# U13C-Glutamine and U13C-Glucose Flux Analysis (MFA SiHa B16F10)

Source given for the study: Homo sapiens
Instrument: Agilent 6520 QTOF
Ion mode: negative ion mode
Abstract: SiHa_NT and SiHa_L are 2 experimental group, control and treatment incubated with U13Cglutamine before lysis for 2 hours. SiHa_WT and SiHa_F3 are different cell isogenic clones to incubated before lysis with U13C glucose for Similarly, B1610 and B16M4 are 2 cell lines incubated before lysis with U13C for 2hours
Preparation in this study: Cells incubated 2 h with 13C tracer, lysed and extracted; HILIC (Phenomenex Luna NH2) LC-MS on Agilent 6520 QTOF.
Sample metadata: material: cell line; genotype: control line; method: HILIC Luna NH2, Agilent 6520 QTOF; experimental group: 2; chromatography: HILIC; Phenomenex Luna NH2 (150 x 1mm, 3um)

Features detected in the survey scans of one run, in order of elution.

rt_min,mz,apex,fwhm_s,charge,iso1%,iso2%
22.88,702.797,1.0e3,50,-,-,-
22.88,443.870,9.6e2,73,-,-,-
22.90,276.928,1.5e3,56,-,-,-
22.92,176.927,2.4e3,36,-,-,-
22.92,285.097,1.2e3,35,-,-,-
22.93,699.797,1.9e3,67,-,-,-
22.93,431.838,1.4e3,13,-,-,-
22.93,254.957,1.3e3,8,-,-,-
22.93,576.822,1.1e3,60,-,-,-
22.93,432.262,1.0e3,16,-,-,-
22.95,640.782,2.3e3,303,-,-,-
22.95,551.816,1.5e3,77,-,-,-
22.97,614.782,1.0e3,35,-,-,-
22.98,374.855,1.8e3,24,-,-,-
22.98,120.037,1.5e3,7,-,-,-
22.98,1030.012,1.2e3,25,-,-,-
22.98,691.975,1.0e3,48,-,-,-
23.02,622.822,3.4e3,287,-,-,-
23.02,314.882,1.8e3,36,-,-,-
23.02,177.035,1.2e3,5,-,-,-
23.02,332.882,1.1e3,15,-,-,-
23.03,208.934,1.5e3,45,-,-,-
23.03,613.789,1.4e3,16,-,-,-
23.03,285.093,1.1e3,13,-,-,-
23.03,503.835,9.5e2,60,-,-,-
23.05,516.821,1.4e3,22,-,-,-
23.07,253.020,1.9e3,349,-,-,-
23.07,598.820,1.5e3,110,1,39,-
23.07,196.992,9.7e2,38,-,-,-
23.08,320.886,1.4e3,82,-,-,-
23.08,376.856,1.2e3,31,-,-,-
23.08,196.994,1.1e3,51,-,-,-
23.08,702.794,1.1e3,22,-,-,-
23.10,374.852,1.8e3,7,-,-,-
23.10,270.930,1.4e3,8,-,-,-
23.13,804.768,1.2e3,44,-,-,-
23.13,382.902,1.1e3,40,-,-,-
23.15,307.081,1.5e3,8,-,-,-
23.15,275.107,1.3e3,27,-,-,-
23.15,438.887,1.1e3,9,-,-,-
